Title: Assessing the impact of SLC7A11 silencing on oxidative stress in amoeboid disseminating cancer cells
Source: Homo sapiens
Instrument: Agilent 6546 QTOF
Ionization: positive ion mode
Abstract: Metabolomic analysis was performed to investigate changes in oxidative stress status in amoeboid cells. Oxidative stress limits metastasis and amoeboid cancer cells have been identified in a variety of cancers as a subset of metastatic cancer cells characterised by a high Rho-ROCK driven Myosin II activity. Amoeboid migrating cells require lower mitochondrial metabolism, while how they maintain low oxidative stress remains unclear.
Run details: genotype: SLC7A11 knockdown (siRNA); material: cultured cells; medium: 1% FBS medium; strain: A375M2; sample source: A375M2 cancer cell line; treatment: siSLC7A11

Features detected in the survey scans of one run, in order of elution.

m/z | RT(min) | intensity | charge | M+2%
931.669 | 12.58 | 1.1e4 | - | -
929.397 | 12.58 | 1.1e4 | - | -
1280.660 | 12.58 | 1.0e4 | - | -
1280.912 | 12.58 | 9.8e3 | - | -
1277.412 | 12.58 | 9.4e3 | - | -
1300.408 | 12.58 | 9.2e3 | - | -
1460.607 | 12.58 | 8.5e3 | - | -
196.915 | 12.58 | 8.5e3 | - | -
1023.041 | 12.58 | 8.4e3 | - | -
1300.296 | 12.58 | 8.3e3 | - | -
1460.041 | 12.58 | 8.2e3 | - | -
931.480 | 12.58 | 7.7e3 | - | -
1280.787 | 12.58 | 7.7e3 | - | -
1485.481 | 12.58 | 7.5e3 | - | -
1160.469 | 12.58 | 7.2e3 | - | -
1485.190 | 12.58 | 6.6e3 | - | -
1039.829 | 12.58 | 6.6e3 | 2 | -
1322.154 | 12.58 | 6.5e3 | - | -
930.123 | 12.58 | 6.5e3 | - | -
1281.043 | 12.58 | 6.4e3 | - | -
1026.123 | 12.58 | 6.3e3 | 2 | -
852.449 | 12.58 | 5.7e3 | - | -
1308.156 | 12.58 | 5.7e3 | - | -
1138.038 | 12.58 | 5.5e3 | 3 | -
947.672 | 12.58 | 5.4e3 | - | -
932.030 | 12.58 | 5.1e3 | - | -
1140.601 | 12.58 | 5.0e3 | - | -
1044.125 | 12.58 | 5.0e3 | 2 | -
1327.027 | 12.58 | 4.9e3 | - | -
1179.249 | 12.58 | 4.4e3 | - | -
1046.429 | 12.58 | 4.2e3 | - | -
1278.418 | 12.60 | 1.5e4 | - | -
1299.784 | 12.60 | 1.3e4 | 2 | -
1155.810 | 12.60 | 1.1e4 | - | -
1040.124 | 12.60 | 1.1e4 | - | -
1140.710 | 12.60 | 1.0e4 | - | -
1040.032 | 12.60 | 1.0e4 | 2 | -
1024.432 | 12.60 | 9.3e3 | - | -
1026.231 | 12.60 | 8.0e3 | 2 | -
945.572 | 12.60 | 7.8e3 | - | -
852.364 | 12.60 | 7.6e3 | - | -
1140.481 | 12.60 | 7.4e3 | 3 | -
1140.142 | 12.60 | 7.3e3 | 3 | -
1035.037 | 12.60 | 7.1e3 | - | -
1158.041 | 12.60 | 7.1e3 | - | -
1160.025 | 12.60 | 7.0e3 | 3 | -
1485.749 | 12.60 | 7.0e3 | - | -
1459.911 | 12.60 | 7.0e3 | 1 | -
1140.249 | 12.60 | 6.9e3 | - | -
945.761 | 12.60 | 6.9e3 | - | -
1159.586 | 12.60 | 6.8e3 | - | -
1025.134 | 12.60 | 6.7e3 | - | -
1485.622 | 12.60 | 6.6e3 | - | -
1304.536 | 12.60 | 6.6e3 | - | -
1140.262 | 12.60 | 6.5e3 | - | -
1304.659 | 12.60 | 6.3e3 | 2 | -
1283.162 | 12.60 | 6.2e3 | 2 | -
1459.893 | 12.60 | 6.1e3 | 1 | -
1302.408 | 12.60 | 6.0e3 | - | -
1302.645 | 12.60 | 5.9e3 | - | -
1140.581 | 12.60 | 5.9e3 | 3 | -
1027.038 | 12.60 | 5.8e3 | - | -
1305.287 | 12.60 | 5.2e3 | - | -
1282.285 | 12.60 | 4.9e3 | 1 | -
1141.475 | 12.60 | 4.9e3 | - | -
1305.410 | 12.60 | 4.9e3 | - | -
1463.330 | 12.60 | 4.9e3 | - | -
1162.139 | 12.60 | 4.6e3 | 3 | -
945.396 | 12.60 | 4.5e3 | - | -
1300.033 | 12.61 | 1.5e4 | - | -
1299.912 | 12.61 | 1.4e4 | - | -
1024.732 | 12.61 | 1.4e4 | - | -
1022.936 | 12.61 | 1.2e4 | - | -
1024.528 | 12.61 | 1.0e4 | - | -
1135.591 | 12.61 | 1.0e4 | 3 | -
1040.236 | 12.61 | 1.0e4 | - | -
1460.618 | 12.61 | 1.0e4 | - | -
1280.535 | 12.61 | 9.1e3 | 2 | -
1136.180 | 12.61 | 9.1e3 | - | -
1155.384 | 12.61 | 8.3e3 | - | -
1159.702 | 12.61 | 8.0e3 | - | -
1155.256 | 12.61 | 8.0e3 | - | -
1042.430 | 12.61 | 7.8e3 | - | -
1042.335 | 12.61 | 7.3e3 | - | -
1023.133 | 12.61 | 7.1e3 | - | -
1138.145 | 12.61 | 6.8e3 | 3 | -
1158.249 | 12.61 | 6.5e3 | - | -
1485.325 | 12.61 | 6.4e3 | - | -
1305.275 | 12.61 | 6.0e3 | - | -
1136.290 | 12.61 | 5.9e3 | - | -
1485.760 | 12.61 | 5.8e3 | - | -
1324.654 | 12.61 | 5.5e3 | - | -
1040.016 | 12.61 | 5.4e3 | - | -
1157.814 | 12.61 | 5.3e3 | 3 | -
626.764 | 12.61 | 5.3e3 | - | -
1302.530 | 12.61 | 5.0e3 | 2 | -
1299.401 | 12.61 | 5.0e3 | 1 | -
1175.264 | 12.61 | 4.9e3 | - | -
1026.434 | 12.61 | 4.7e3 | - | -
1174.922 | 12.61 | 4.7e3 | - | -
1046.113 | 12.61 | 4.6e3 | - | -
1277.540 | 12.63 | 1.6e4 | 1 | -
1022.228 | 12.63 | 1.4e4 | - | -
1040.337 | 12.63 | 1.0e4 | - | -
1299.540 | 12.63 | 8.9e3 | 2 | -
1300.155 | 12.63 | 8.8e3 | - | -
1026.831 | 12.63 | 7.7e3 | - | -
1302.660 | 12.63 | 7.3e3 | - | -
1042.526 | 12.63 | 7.2e3 | - | -
1460.632 | 12.63 | 7.1e3 | - | -
1140.815 | 12.63 | 6.2e3 | - | -
1282.912 | 12.63 | 6.2e3 | - | -
1175.474 | 12.63 | 5.8e3 | - | -
1140.358 | 12.63 | 5.6e3 | 3 | -
1283.529 | 12.63 | 5.4e3 | - | -
1169.478 | 12.63 | 5.1e3 | - | -
1460.195 | 12.65 | 1.1e4 | - | -
1278.400 | 12.65 | 1.0e4 | - | -
1026.525 | 12.65 | 7.8e3 | - | -
1138.383 | 12.65 | 7.4e3 | - | -
1277.944 | 12.65 | 7.1e3 | 2 | -
852.280 | 12.65 | 6.7e3 | - | -
1025.239 | 12.65 | 6.1e3 | - | -
931.392 | 12.65 | 5.9e3 | - | -
1282.766 | 12.65 | 4.9e3 | - | -
1315.425 | 12.65 | 4.2e3 | - | -
1136.389 | 12.66 | 1.4e4 | - | -
1024.932 | 12.66 | 1.0e4 | - | -
1278.535 | 12.66 | 1.0e4 | - | -
1022.141 | 12.66 | 8.7e3 | - | -
929.593 | 12.66 | 8.2e3 | - | -
1278.659 | 12.66 | 7.4e3 | - | -
1460.053 | 12.66 | 7.3e3 | - | -
1280.548 | 12.66 | 6.9e3 | - | -
1042.232 | 12.66 | 6.6e3 | - | -
1159.817 | 12.66 | 6.6e3 | - | -
1302.539 | 12.66 | 5.8e3 | - | -
1149.709 | 12.66 | 5.7e3 | - | -
852.293 | 12.66 | 5.6e3 | - | -
1485.040 | 12.66 | 4.6e3 | - | -
1277.423 | 12.68 | 9.2e3 | 1 | -
1460.342 | 12.68 | 7.9e3 | - | -
1149.926 | 12.68 | 7.7e3 | - | -
218.887 | 12.68 | 7.7e3 | - | -
1282.789 | 12.68 | 6.7e3 | - | -
1159.689 | 12.68 | 6.7e3 | - | -
1322.035 | 12.68 | 6.6e3 | - | -
1321.909 | 12.68 | 6.2e3 | - | -
930.040 | 12.68 | 6.0e3 | - | -
1300.425 | 12.68 | 5.7e3 | - | -
1023.024 | 12.68 | 5.4e3 | - | -
1143.139 | 12.68 | 5.3e3 | - | -
931.762 | 12.68 | 5.3e3 | - | -
1035.138 | 12.68 | 5.0e3 | - | -
1043.835 | 12.68 | 4.5e3 | - | -
1135.478 | 12.68 | 4.1e3 | - | -
824.710 | 12.68 | 3.8e3 | - | -
929.681 | 12.70 | 1.2e4 | - | -
1299.793 | 12.70 | 8.5e3 | - | -
1026.735 | 12.70 | 6.1e3 | - | -
1321.654 | 12.70 | 6.0e3 | - | -
396.890 | 12.70 | 5.1e3 | - | -
1485.338 | 12.70 | 4.5e3 | - | -
929.761 | 12.71 | 1.1e4 | - | -
1040.222 | 12.71 | 6.6e3 | - | -
1155.495 | 12.71 | 6.3e3 | 3 | -
929.309 | 12.71 | 5.2e3 | - | -
1162.586 | 12.71 | 4.0e3 | - | -
1299.916 | 12.73 | 8.6e3 | - | -
1149.808 | 12.73 | 7.2e3 | - | -
1299.769 | 12.73 | 6.9e3 | - | -
1024.533 | 12.73 | 6.1e3 | - | -
1141.155 | 12.73 | 4.6e3 | - | -
1024.639 | 12.75 | 8.2e3 | - | -
1155.463 | 12.75 | 7.0e3 | - | -
1293.547 | 12.75 | 6.9e3 | - | -
1293.801 | 12.75 | 5.5e3 | - | -
931.947 | 12.75 | 4.6e3 | - | -
1175.020 | 12.75 | 4.4e3 | - | -
1281.045 | 12.75 | 3.9e3 | - | -
443.185 | 12.76 | 8.0e3 | - | -
1149.824 | 12.76 | 7.5e3 | - | -
325.112 | 12.76 | 6.7e3 | - | -
1300.295 | 12.76 | 5.2e3 | - | -
1322.287 | 12.76 | 4.7e3 | - | -
1460.597 | 12.76 | 4.0e3 | - | -
1136.602 | 12.78 | 7.4e3 | - | -
1150.040 | 12.78 | 6.6e3 | - | -
1040.016 | 12.78 | 5.7e3 | - | -
1160.038 | 12.78 | 5.5e3 | - | -
1149.594 | 12.78 | 5.2e3 | - | -
1193.151 | 12.78 | 5.0e3 | - | -
1189.034 | 12.78 | 4.4e3 | - | -
1027.023 | 12.78 | 4.0e3 | - | -
1293.418 | 12.80 | 5.8e3 | - | -
1293.421 | 12.80 | 5.8e3 | - | -
1460.460 | 12.80 | 5.7e3 | - | -
1188.665 | 12.80 | 5.7e3 | - | -
1191.162 | 12.80 | 5.5e3 | - | -
1293.656 | 12.80 | 5.2e3 | - | -
1138.689 | 12.80 | 5.0e3 | - | -
929.406 | 12.80 | 4.7e3 | - | -
1082.605 | 12.80 | 4.7e3 | - | -
1293.914 | 12.80 | 4.4e3 | - | -
1135.604 | 12.80 | 4.4e3 | 3 | -
1022.745 | 12.81 | 7.5e3 | - | -
1186.569 | 12.81 | 6.0e3 | - | -
218.909 | 12.81 | 5.0e3 | - | -
1150.256 | 12.81 | 4.8e3 | - | -
929.496 | 12.81 | 4.5e3 | - | -
1302.667 | 12.81 | 4.5e3 | - | -
1304.519 | 12.81 | 4.1e3 | - | -
1140.927 | 12.83 | 4.7e3 | - | -
1136.710 | 12.83 | 4.4e3 | - | -
1278.435 | 12.83 | 4.4e3 | - | -
1035.049 | 12.83 | 4.4e3 | - | -
1179.245 | 12.83 | 4.3e3 | - | -
328.159 | 12.85 | 8.2e3 | - | -
1135.830 | 12.85 | 6.7e3 | - | -
1278.422 | 12.85 | 6.5e3 | - | -
1155.718 | 12.85 | 6.2e3 | - | -
537.388 | 12.85 | 3.8e3 | - | -
1141.251 | 12.85 | 3.8e3 | - | -
1277.674 | 12.86 | 8.7e3 | 2 | -
1278.024 | 12.86 | 8.5e3 | - | -
396.890 | 12.86 | 6.0e3 | - | -
102.942 | 12.86 | 5.4e3 | - | -
1321.775 | 12.86 | 4.8e3 | - | -
1321.900 | 12.86 | 3.9e3 | - | -
1160.143 | 12.86 | 3.9e3 | - | -
1149.936 | 12.88 | 6.8e3 | - | -
1300.296 | 12.88 | 5.8e3 | - | -
1135.716 | 12.88 | 5.8e3 | - | -
1022.945 | 12.88 | 5.5e3 | - | -
1022.840 | 12.88 | 5.1e3 | - | -
1040.134 | 12.88 | 4.8e3 | - | -
670.729 | 12.88 | 4.2e3 | - | -
1282.789 | 12.88 | 4.1e3 | - | -
1022.520 | 12.90 | 6.7e3 | - | -
610.798 | 12.90 | 6.4e3 | - | -
1278.149 | 12.90 | 6.0e3 | - | -
1136.474 | 12.90 | 5.6e3 | - | -
1024.438 | 12.90 | 5.4e3 | - | -
1149.914 | 12.90 | 4.4e3 | - | -
1140.249 | 12.90 | 4.4e3 | - | -
299.107 | 12.90 | 4.3e3 | - | -
1136.380 | 12.91 | 7.4e3 | - | -
1300.048 | 12.91 | 5.9e3 | - | -
1022.242 | 12.91 | 4.9e3 | - | -
1302.905 | 12.91 | 4.8e3 | - | -
1278.058 | 12.93 | 1.1e4 | - | -
1293.301 | 12.93 | 5.5e3 | - | -
1293.552 | 12.93 | 5.3e3 | - | -
1155.357 | 12.93 | 4.1e3 | - | -
1149.607 | 12.93 | 3.8e3 | - | -
1150.158 | 12.95 | 5.0e3 | - | -
158.968 | 12.95 | 4.7e3 | - | -
1044.631 | 12.95 | 4.6e3 | - | -
1299.804 | 12.95 | 3.9e3 | - | -
1278.029 | 12.96 | 8.6e3 | - | -
1299.924 | 12.96 | 5.6e3 | - | -
1299.898 | 12.96 | 5.1e3 | - | -
1460.202 | 12.96 | 4.6e3 | - | -
1024.839 | 12.98 | 6.6e3 | - | -
295.148 | 12.98 | 5.0e3 | - | -
581.168 | 12.98 | 4.8e3 | - | -
359.200 | 13.00 | 5.2e3 | - | -
1069.674 | 13.01 | 5.4e3 | - | -
1222.047 | 13.01 | 4.4e3 | - | -
1136.489 | 13.03 | 6.3e3 | - | -
418.866 | 13.05 | 5.0e3 | - | -
632.790 | 13.05 | 4.6e3 | - | -
349.178 | 13.05 | 4.1e3 | - | -
648.748 | 13.06 | 5.7e3 | - | -
1293.532 | 13.06 | 4.4e3 | - | -
1156.031 | 13.06 | 4.0e3 | - | -
196.915 | 13.08 | 8.9e3 | - | -
632.783 | 13.08 | 6.1e3 | - | -
1022.340 | 13.08 | 5.4e3 | - | -
1155.376 | 13.08 | 4.5e3 | - | -
523.175 | 13.10 | 9.3e3 | - | -
418.875 | 13.10 | 7.5e3 | - | -
403.227 | 13.10 | 6.6e3 | - | -
396.883 | 13.10 | 5.7e3 | - | -
1140.479 | 13.10 | 5.7e3 | - | -
1138.593 | 13.10 | 5.6e3 | - | -
483.181 | 13.10 | 5.6e3 | - | -
158.968 | 13.10 | 4.6e3 | - | -
846.687 | 13.10 | 3.8e3 | - | -
263.124 | 13.11 | 5.4e3 | - | -
447.253 | 13.16 | 6.7e3 | - | -
396.896 | 13.16 | 5.6e3 | - | -
1277.933 | 13.16 | 4.0e3 | - | -
1024.834 | 13.18 | 4.0e3 | - | -
1022.237 | 13.20 | 5.2e3 | - | -
654.762 | 13.20 | 5.1e3 | - | -
521.323 | 13.20 | 3.9e3 | - | -
1277.552 | 13.20 | 3.9e3 | - | -
1136.041 | 13.21 | 6.2e3 | - | -
1024.632 | 13.21 | 4.9e3 | - | -
1035.044 | 13.21 | 4.5e3 | - | -
491.277 | 13.23 | 6.4e3 | - | -
346.255 | 13.23 | 5.4e3 | - | -
896.670 | 13.23 | 3.8e3 | - | -
374.913 | 13.25 | 5.0e3 | - | -
1277.798 | 13.25 | 4.8e3 | 2 | -
118.927 | 13.26 | 5.6e3 | - | -
1022.338 | 13.26 | 4.4e3 | - | -
676.750 | 13.28 | 4.1e3 | - | -
389.247 | 13.30 | 1.6e4 | - | -
176.978 | 13.31 | 5.1e3 | - | -
396.889 | 13.33 | 6.2e3 | - | -
1135.826 | 13.35 | 4.0e3 | - | -
626.766 | 13.36 | 5.4e3 | - | -
462.839 | 13.36 | 4.5e3 | - | -
410.815 | 13.36 | 4.3e3 | - | -
109.942 | 13.38 | 6.9e3 | - | -
331.212 | 13.38 | 5.4e3 | - | -
196.915 | 13.40 | 9.4e3 | - | -
1277.789 | 13.40 | 4.8e3 | - | -
654.764 | 13.40 | 4.8e3 | - | -
1024.626 | 13.40 | 4.3e3 | - | -
246.240 | 13.40 | 4.2e3 | - | -
1135.709 | 13.40 | 3.8e3 | - | -
221.188 | 13.41 | 7.9e3 | - | -
1022.634 | 13.45 | 6.3e3 | - | -
249.155 | 13.45 | 6.0e3 | - | -
118.946 | 13.45 | 5.7e3 | - | -
594.835 | 13.45 | 4.2e3 | - | -
670.727 | 13.45 | 3.9e3 | - | -
289.119 | 13.46 | 1.0e4 | - | -
252.863 | 13.46 | 5.4e3 | - | -
648.754 | 13.46 | 4.2e3 | - | -
269.133 | 13.50 | 1.8e4 | 1 | -
270.277 | 13.50 | 9.9e3 | - | -
240.266 | 13.50 | 6.1e3 | - | -
158.968 | 13.50 | 5.1e3 | - | -
190.085 | 13.51 | 6.2e3 | - | -
226.251 | 13.51 | 4.5e3 | - | -
339.334 | 13.51 | 4.1e3 | - | -
315.175 | 13.53 | 7.2e3 | - | -
306.178 | 13.53 | 7.2e3 | - | -
344.134 | 13.53 | 5.9e3 | - | -
296.292 | 13.53 | 4.5e3 | - | -
1135.929 | 13.55 | 4.2e3 | - | -
126.935 | 13.60 | 7.7e3 | - | -
357.085 | 13.60 | 6.7e3 | - | -
1277.675 | 13.60 | 4.4e3 | - | -
376.891 | 13.60 | 3.8e3 | - | -
255.942 | 13.63 | 4.1e3 | - | -
100.963 | 13.63 | 3.9e3 | - | -
1022.645 | 13.63 | 3.8e3 | - | -
507.147 | 13.65 | 8.7e3 | - | -
372.868 | 13.65 | 5.2e3 | - | -
251.100 | 13.65 | 5.0e3 | - | -
418.863 | 13.65 | 4.2e3 | - | -
446.215 | 13.66 | 1.9e4 | - | -
341.350 | 13.66 | 8.7e3 | - | -
493.011 | 13.68 | 6.2e3 | - | -
461.267 | 13.68 | 4.6e3 | - | -
478.804 | 13.70 | 4.1e3 | - | -
362.239 | 13.70 | 3.9e3 | - | -
398.128 | 13.73 | 1.7e4 | - | -
176.979 | 13.73 | 4.3e3 | - | -
604.791 | 13.73 | 4.0e3 | - | -
218.888 | 13.75 | 8.4e3 | - | -
632.784 | 13.75 | 5.9e3 | - | -
311.265 | 13.76 | 4.9e3 | - | -
676.748 | 13.76 | 4.8e3 | - | -
450.807 | 13.78 | 7.8e3 | - | -
304.885 | 13.80 | 8.3e3 | - | -
304.297 | 13.80 | 5.1e3 | - | -
236.908 | 13.80 | 5.1e3 | - | -
802.719 | 13.80 | 4.2e3 | - | -
196.915 | 13.81 | 8.3e3 | - | -
503.278 | 13.81 | 5.6e3 | - | -
786.761 | 13.83 | 4.0e3 | - | -
547.305 | 13.85 | 5.7e3 | - | -
670.731 | 13.85 | 4.5e3 | - | -
418.876 | 13.86 | 6.5e3 | - | -
226.178 | 13.86 | 5.6e3 | - | -
318.276 | 13.91 | 4.6e3 | - | -
824.708 | 13.95 | 4.5e3 | - | -
471.216 | 13.96 | 1.1e4 | 1 | -
472.789 | 13.96 | 4.1e3 | - | -
471.179 | 13.98 | 1.3e4 | 1 | -
320.850 | 13.98 | 5.1e3 | - | -
440.862 | 13.98 | 4.2e3 | - | -
1209.029 | 13.98 | 4.1e3 | - | -
786.766 | 13.98 | 4.0e3 | - | -
1208.746 | 14.00 | 4.3e3 | - | -
579.367 | 14.00 | 4.0e3 | - | -
201.100 | 14.01 | 3.9e3 | - | -
475.325 | 14.03 | 4.9e3 | - | -
420.207 | 14.03 | 4.9e3 | - | -
604.787 | 14.03 | 4.6e3 | - | -
282.891 | 14.10 | 6.3e3 | - | -
626.773 | 14.10 | 5.4e3 | - | -
186.220 | 14.11 | 7.3e3 | - | -
263.123 | 14.11 | 5.6e3 | - | -
